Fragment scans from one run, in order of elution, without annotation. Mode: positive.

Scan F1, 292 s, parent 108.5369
HIGH (above 50% of base peak): 78.002 87.004 90.906 96.006 97.991 98.013
MID (10-50%): 86.002 103.851

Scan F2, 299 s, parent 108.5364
HIGH (above 50% of base peak): 98.512
MID (10-50%): 87.005
LOW (below 10%): 95.017 104.035

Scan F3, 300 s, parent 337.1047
HIGH (above 50% of base peak): 337.104
MID (10-50%): 89.060 206.998 217.981 265.011 269.012 276.988 306.932 312.019 335.160
LOW (below 10%): 151.096 232.968 310.836 313.243

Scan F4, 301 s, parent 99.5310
HIGH (above 50% of base peak): 88.025
MID (10-50%): 97.030

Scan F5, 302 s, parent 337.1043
HIGH (above 50% of base peak): 337.107
MID (10-50%): 191.970 230.944 233.007 295.190
LOW (below 10%): 128.985 131.081 156.886 195.125 221.009 252.937 280.933 303.076 317.025

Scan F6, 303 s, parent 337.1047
HIGH (above 50% of base peak): 337.107
MID (10-50%): 135.005 155.985 192.989 195.036 201.040 234.994 255.987 275.005 280.915 289.993 300.918 303.085 312.938

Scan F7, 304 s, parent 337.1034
HIGH (above 50% of base peak): 337.106
MID (10-50%): 190.032 222.985 248.918 281.112 331.226
LOW (below 10%): 139.017 164.928 192.984 214.928 222.891 230.835 285.003 318.033

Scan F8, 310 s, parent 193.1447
HIGH (above 50% of base peak): 83.072
MID (10-50%): 82.066 84.079 138.127
LOW (below 10%): 85.087 112.028 119.046 138.069 157.078 165.071 171.100 174.082 176.119 181.001

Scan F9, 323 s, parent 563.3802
HIGH (above 50% of base peak): 563.378
LOW (below 10%): 300.976 325.978 360.020 418.930 440.940 451.896 453.845 471.204 497.551 518.619 526.008 526.515 530.433

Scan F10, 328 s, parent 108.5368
HIGH (above 50% of base peak): 87.000 96.011
MID (10-50%): 78.001 105.014

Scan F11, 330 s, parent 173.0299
HIGH (above 50% of base peak): 150.013
MID (10-50%): 131.930 132.006 149.942 151.936
LOW (below 10%): 122.013 128.988 133.929 163.973 168.023

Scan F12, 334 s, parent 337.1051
HIGH (above 50% of base peak): 337.105
MID (10-50%): 99.986 136.118 167.992 198.942 231.003 245.072 257.976 267.957 304.016 314.141
LOW (below 10%): 172.951 240.026 284.996

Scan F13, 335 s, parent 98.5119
HIGH (above 50% of base peak): 86.003 87.003 90.946 96.011
MID (10-50%): 87.123

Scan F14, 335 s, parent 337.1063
HIGH (above 50% of base peak): 337.104
MID (10-50%): 226.275 236.180 247.989 249.951 254.990 259.762 310.975 312.965 331.220
LOW (below 10%): 186.992 257.187 295.892 312.005

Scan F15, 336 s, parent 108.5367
HIGH (above 50% of base peak): 96.009
MID (10-50%): 87.001 99.949

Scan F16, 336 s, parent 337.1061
HIGH (above 50% of base peak): 337.107
MID (10-50%): 134.977 152.967 189.014 192.983 219.023 257.153 286.947 291.856 321.063
LOW (below 10%): 134.016 269.957 314.929 318.040

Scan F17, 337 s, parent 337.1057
HIGH (above 50% of base peak): 337.105
MID (10-50%): 254.211
LOW (below 10%): 148.898 186.980 193.982 229.054 257.131 262.996 268.969 270.038 277.212 315.061 326.149 331.219

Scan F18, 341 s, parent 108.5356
HIGH (above 50% of base peak): 87.002 105.016
MID (10-50%): 96.007 99.105

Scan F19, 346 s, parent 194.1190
HIGH (above 50% of base peak): 194.115
MID (10-50%): 135.041 148.039 152.935 164.027 170.971 177.029 182.092 184.992 187.971
LOW (below 10%): 169.949 176.941 183.001 190.986

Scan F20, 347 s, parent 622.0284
HIGH (above 50% of base peak): 622.028
MID (10-50%): 540.003
LOW (below 10%): 274.934 306.111 308.857 327.881 331.953 349.960 393.981 414.982 456.002 463.004 527.570 558.003

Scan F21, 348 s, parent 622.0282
HIGH (above 50% of base peak): 622.028
LOW (below 10%): 216.930 243.986 244.930 265.028 310.004 331.959 351.966 370.947 371.970 455.983 558.020 597.138 604.784

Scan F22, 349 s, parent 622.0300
HIGH (above 50% of base peak): 622.030
LOW (below 10%): 245.941 247.930 260.939 264.973 274.931 337.098 351.958 402.314 477.955 478.027 530.860 539.998 558.013

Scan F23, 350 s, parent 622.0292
HIGH (above 50% of base peak): 622.027
LOW (below 10%): 232.924 274.930 276.982 289.943 331.023 351.964 475.996 513.915 540.001 542.200 554.110 558.011 596.081

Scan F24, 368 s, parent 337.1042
HIGH (above 50% of base peak): 147.001 150.975 168.026 183.063 221.986 246.927 249.074 268.984 303.230 324.928 324.967 325.072 331.022
MID (10-50%): 230.066

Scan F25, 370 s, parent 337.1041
HIGH (above 50% of base peak): 337.108
MID (10-50%): 125.021 140.150 191.103 233.983 262.794 271.967 274.951 275.764 275.976 290.988 307.009 313.923 334.916

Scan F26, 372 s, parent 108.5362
HIGH (above 50% of base peak): 87.006 96.009 98.015
MID (10-50%): 95.012

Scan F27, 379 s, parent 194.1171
HIGH (above 50% of base peak): 194.120
MID (10-50%): 167.071
LOW (below 10%): 83.020 89.062 152.114 165.009 166.016 177.054

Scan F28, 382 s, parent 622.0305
HIGH (above 50% of base peak): 622.028
MID (10-50%): 540.005
LOW (below 10%): 197.928 262.936 269.939 286.937 296.993 411.983 413.973 455.988 469.900 472.431 475.981 511.024

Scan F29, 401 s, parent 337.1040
HIGH (above 50% of base peak): 337.104
MID (10-50%): 149.017 184.983 192.980 193.984 200.963 211.032 220.986 229.007 244.926 270.807 285.829 323.892 335.222

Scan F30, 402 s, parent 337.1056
HIGH (above 50% of base peak): 337.104
MID (10-50%): 213.006 247.942 262.136 264.912 274.894 277.994 281.994 293.061 297.981 313.291 320.941 334.963
LOW (below 10%): 252.100

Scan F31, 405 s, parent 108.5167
HIGH (above 50% of base peak): 87.003 96.009
MID (10-50%): 77.998 86.006 86.921 90.019 95.002 97.015 98.011 99.004 105.023

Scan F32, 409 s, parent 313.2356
HIGH (above 50% of base peak): 313.235
MID (10-50%): 149.059
LOW (below 10%): 97.098 127.171 229.979 266.913 270.992 279.975 288.930 289.000 291.054 306.945 307.044 311.255

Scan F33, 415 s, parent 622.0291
HIGH (above 50% of base peak): 622.026
MID (10-50%): 245.935
LOW (below 10%): 131.956 210.920 228.908 309.961 316.092 358.859 373.963 413.971 416.954 444.871 539.986 594.496

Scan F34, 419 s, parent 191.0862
HIGH (above 50% of base peak): 191.087
MID (10-50%): 165.089 177.021
LOW (below 10%): 82.029 135.925 147.108 189.071

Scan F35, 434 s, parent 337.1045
HIGH (above 50% of base peak): 337.104
MID (10-50%): 84.956 107.971 133.066 140.067 165.009 193.094 208.949 222.943 252.947 260.998 278.166 299.156 331.225

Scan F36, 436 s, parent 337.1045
HIGH (above 50% of base peak): 337.105
MID (10-50%): 125.024 125.129 151.106 179.056 258.936 269.907 289.895 290.956 299.162 312.075 314.877 328.955 335.254

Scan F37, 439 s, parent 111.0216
HIGH (above 50% of base peak): 87.007 88.005 88.021 96.009
MID (10-50%): 89.001 97.011 99.014 102.033 106.009 107.014

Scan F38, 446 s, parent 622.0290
HIGH (above 50% of base peak): 622.032
MID (10-50%): 619.370
LOW (below 10%): 172.898 269.936 334.843 380.330 393.969 430.964 477.991 484.922 534.994 581.194 591.048 620.381

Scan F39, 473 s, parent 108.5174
HIGH (above 50% of base peak): 95.015 96.013 97.035 98.014 107.003
MID (10-50%): 90.907 99.948

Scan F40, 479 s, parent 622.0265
HIGH (above 50% of base peak): 622.026
MID (10-50%): 540.009
LOW (below 10%): 279.950 299.794 311.945 323.260 332.938 386.168 387.999 405.778 555.158 563.036 619.349 620.361

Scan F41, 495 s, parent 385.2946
HIGH (above 50% of base peak): 385.293
MID (10-50%): 184.075 213.926 304.985 309.175 311.906 341.973 344.336 352.224 362.092
LOW (below 10%): 214.904 241.785 331.221 349.768

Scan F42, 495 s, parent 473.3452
HIGH (above 50% of base peak): 473.349
LOW (below 10%): 95.084 217.144 242.845 264.255 280.934 295.924 305.162 328.211 381.114 396.348 411.454 449.771 471.239

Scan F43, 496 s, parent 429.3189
HIGH (above 50% of base peak): 429.319
MID (10-50%): 167.970 186.980 260.957 371.296 409.006
LOW (below 10%): 224.958 258.834 311.196 312.867 324.323 327.022 328.958 369.007

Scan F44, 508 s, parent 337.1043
HIGH (above 50% of base peak): 337.105
MID (10-50%): 247.084
LOW (below 10%): 156.988 201.897 251.916 254.964 281.105 283.029 298.740 300.072 314.936 321.984 323.986 335.231

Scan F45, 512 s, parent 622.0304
HIGH (above 50% of base peak): 622.029
MID (10-50%): 619.364
LOW (below 10%): 164.961 305.242 331.954 333.953 342.969 395.965 411.929 455.978 462.169 540.004 558.016 568.542

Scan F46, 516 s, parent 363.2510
HIGH (above 50% of base peak): 363.252
MID (10-50%): 250.929
LOW (below 10%): 91.931 149.020 181.941 206.928 211.009 213.099 231.027 259.081 314.802 328.088 330.082 340.953

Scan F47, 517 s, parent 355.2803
HIGH (above 50% of base peak): 355.281
MID (10-50%): 124.974 313.288
LOW (below 10%): 119.067 133.067 149.098 246.861 262.229 269.925 310.886 313.201 315.137 322.150 335.079

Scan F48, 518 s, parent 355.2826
HIGH (above 50% of base peak): 355.282
MID (10-50%): 113.028 162.939 331.313 353.109
LOW (below 10%): 83.083 95.085 105.073 193.099 231.830 247.247 253.891 333.140 353.272

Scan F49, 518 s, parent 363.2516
HIGH (above 50% of base peak): 363.254
MID (10-50%): 123.047 125.131 216.056 241.045 296.897 300.356 317.124 320.992 341.388 357.356 361.153 361.185
LOW (below 10%): 355.879

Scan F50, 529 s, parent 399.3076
HIGH (above 50% of base peak): 399.310
LOW (below 10%): 115.037 119.044 259.027 262.914 308.892 325.855 327.829 333.738 337.913 339.142 341.274 357.435 373.919

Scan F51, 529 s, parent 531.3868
HIGH (above 50% of base peak): 531.393
MID (10-50%): 445.245 482.032 524.612
LOW (below 10%): 247.924 321.949 397.900 435.993 439.758 447.875 483.862 492.576 511.017 528.543

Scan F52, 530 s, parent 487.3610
HIGH (above 50% of base peak): 487.360
LOW (below 10%): 210.940 239.135 262.256 277.822 319.200 377.895 419.216 428.368 433.088 444.074 458.207 465.986 466.033

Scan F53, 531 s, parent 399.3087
HIGH (above 50% of base peak): 399.308
LOW (below 10%): 86.090 95.047 236.893 251.060 329.200 338.215 339.223 341.205 357.229 364.715 372.884 388.764 390.261

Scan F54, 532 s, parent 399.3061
HIGH (above 50% of base peak): 399.310
LOW (below 10%): 125.003 164.021 178.897 181.024 257.026 311.209 313.215 329.205 337.992 338.216 341.877 350.796 378.263

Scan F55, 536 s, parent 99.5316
HIGH (above 50% of base peak): 88.016 96.010 97.009
MID (10-50%): 86.987 87.091 88.002

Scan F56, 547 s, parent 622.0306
HIGH (above 50% of base peak): 622.028
MID (10-50%): 540.008
LOW (below 10%): 86.023 197.047 207.786 247.934 268.881 287.947 351.967 369.763 390.017 456.238 558.012 619.360

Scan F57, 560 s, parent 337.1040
HIGH (above 50% of base peak): 337.105
MID (10-50%): 167.038 221.128 233.838 272.888 312.115 320.980
LOW (below 10%): 176.899 206.965 215.031 216.140 294.909 314.908 320.384

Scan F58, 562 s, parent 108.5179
HIGH (above 50% of base peak): 78.992 87.002 98.013

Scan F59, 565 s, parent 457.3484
HIGH (above 50% of base peak): 457.352
MID (10-50%): 87.043 133.931 149.060 192.049 214.027 293.285 373.853 380.354 406.450 412.786 422.311 438.827 448.819

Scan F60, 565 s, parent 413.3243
HIGH (above 50% of base peak): 413.324
MID (10-50%): 184.073 339.223 384.065
LOW (below 10%): 86.105 185.078 321.186 337.206 340.228 365.987 370.896 380.357 393.831 403.761

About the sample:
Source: Mus musculus
Acquired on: maXis
Sample: blank or medium control
Title: CalTech murine model autism study
Repository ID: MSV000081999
